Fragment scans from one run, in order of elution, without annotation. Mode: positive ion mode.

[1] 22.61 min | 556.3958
**intense** 539.458	538.440	513.394
**moderate** 547.602	540.443	537.623	500.427	499.371	498.441	497.506	496.352	470.573	467.503	444.368	415.448	371.282	356.401	184.034

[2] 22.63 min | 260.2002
**intense** 243.150	242.220
**moderate** 241.286	225.104	204.164	189.165	186.184	176.111	163.200	161.124	149.139
**faint** 231.179	215.255	187.188	175.206	156.082	150.173	111.147

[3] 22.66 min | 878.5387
**intense** 861.749
**moderate** 860.777	846.794	818.747	818.100	793.510	791.669
**faint** 868.423	847.915	842.794	820.595	792.737	758.553	735.529	719.090	679.558	666.145	552.494

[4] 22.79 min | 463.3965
**intense** 463.400	351.273
**moderate** 309.275	197.150
**faint** 405.333	391.353	279.229	140.107

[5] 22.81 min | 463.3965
**intense** 351.294
**moderate** 445.440	309.298
**faint** 446.238	419.307	405.373	391.439	351.925	197.149

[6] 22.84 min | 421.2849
**intense** 266.280	258.154	220.142
**moderate** 404.339	403.370	267.236	202.106
**faint** 376.283	365.320	363.345	258.891	220.879	201.104	200.041	164.089	154.960

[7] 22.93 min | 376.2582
**intense** 358.353
**moderate** 359.341	302.261	293.268
**faint** 341.293	334.375	332.414	330.394	320.337	319.281	316.377	292.323	264.218	238.291	209.192	177.191	165.209	149.106

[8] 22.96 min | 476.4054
**intense** 364.313
**moderate** 459.395	458.438	433.296	420.283	363.337	321.296
**faint** 467.816	460.493	457.538	419.393	415.323	403.334	365.276	235.160	209.125

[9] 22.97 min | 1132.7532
**intense** 309.278
**moderate** 227.200	171.137
**faint** 199.168	133.085	99.044

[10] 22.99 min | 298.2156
**intense** 280.256
**moderate** 281.307	270.248	267.325
**faint** 265.263	261.329	245.269	240.216	214.016	212.256	183.236	123.109	113.072	109.003

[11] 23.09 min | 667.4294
**intense** 102.091
**moderate** 651.476	609.438	517.350	485.284	432.379	309.280	284.182	202.107	184.073	140.144	123.116
**faint** 584.767	415.241	325.332	244.830	195.031	126.912

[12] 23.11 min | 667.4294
**intense** 649.494	609.554
**moderate** 651.659	650.404	648.617	639.447	632.550	631.497	618.176	607.606	593.465	591.619	555.578	551.471	517.545	516.944	476.534	385.334

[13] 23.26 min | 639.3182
**intense** 611.425
**moderate** 583.352	369.234
**faint** 621.400	433.221

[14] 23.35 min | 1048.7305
**intense** 1031.831	309.254
**moderate** 353.276
**faint** 1030.961	987.832	723.542	485.367	441.425	397.348	335.378	309.890

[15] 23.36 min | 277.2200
**intense** 175.114
**moderate** 259.247	163.142	111.117
**faint** 221.180	203.122	193.199	191.142	177.201	175.843	165.051	151.167	149.061	137.098	135.046

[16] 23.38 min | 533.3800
**intense** 309.278
**moderate** 533.380	133.085
**faint** 392.323	265.251	221.137	177.111

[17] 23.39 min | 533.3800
**intense** 524.890
**moderate** 309.310
**faint** 515.465	392.406

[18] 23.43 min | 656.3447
**intense** 639.453	638.529	580.569	543.541
**moderate** 624.248	620.799	611.429	600.478	598.567	596.472	595.370	582.371	579.566	544.554	503.592	502.519	486.535	390.344

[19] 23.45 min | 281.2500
**intense** 263.261
**moderate** 264.250	246.281	245.283	235.252	197.153
**faint** 225.216	211.212	207.184	193.172	183.160	169.136	165.141	153.069	151.144	137.114	123.074	109.077

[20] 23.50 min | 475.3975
**intense** 363.351
**moderate** 460.448	419.246	321.344
**faint** 457.440	403.425	364.258	209.166

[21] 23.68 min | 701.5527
**intense** 684.660	683.656	643.647
**moderate** 669.568	665.608	645.474	642.680	641.597	640.391	627.962	625.685	615.431	589.637	588.810	587.635	562.704	517.624	184.136

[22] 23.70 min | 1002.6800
**intense** 985.822
**moderate** 984.974	310.329	309.304
**faint** 941.786	311.362

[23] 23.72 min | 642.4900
**intense** 612.585	569.517	489.436
**moderate** 627.580	624.551	586.535	557.540	556.513	530.445	526.483	490.414	488.464
**faint** 625.568	596.644	570.561	555.529	487.445	445.377

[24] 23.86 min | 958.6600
**intense** 941.786
**moderate** 940.981	310.270	309.300
**faint** 311.240

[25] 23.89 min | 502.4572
**intense** 390.361
**moderate** 363.392
**faint** 391.060	389.404	251.219	140.133

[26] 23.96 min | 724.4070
**intense** 706.625	666.501	637.420
**moderate** 707.661	692.688	690.706	689.620	675.345	664.793	661.725	638.423	626.824	625.836	621.455	618.875	615.333	565.552	441.033

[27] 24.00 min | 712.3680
**intense** 581.241	102.128
**moderate** 637.306	582.248	525.171	283.263	259.168
**faint** 710.591	584.853	583.248	376.257	346.820	331.699	311.293	284.267	284.227	254.196	103.131

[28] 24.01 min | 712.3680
**intense** 638.434	637.432
**moderate** 695.593	694.631	639.430	610.722	583.397	433.215
**faint** 703.083	693.610	678.660	677.587	652.762	651.619	612.564	611.661	527.312	259.199

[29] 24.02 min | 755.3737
**intense** 284.266	283.262
**faint** 155.070	133.086	111.044	99.044

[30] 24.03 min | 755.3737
**intense** 738.621
**moderate** 737.692	284.264	283.254
**faint** 737.065

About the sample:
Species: Homo sapiens
MS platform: LTQ Orbitrap Velos
Treatment: mock infection
Time: 36 h
Method: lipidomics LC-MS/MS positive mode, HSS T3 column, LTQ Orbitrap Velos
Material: primary human airway epithelial cells
Dataset: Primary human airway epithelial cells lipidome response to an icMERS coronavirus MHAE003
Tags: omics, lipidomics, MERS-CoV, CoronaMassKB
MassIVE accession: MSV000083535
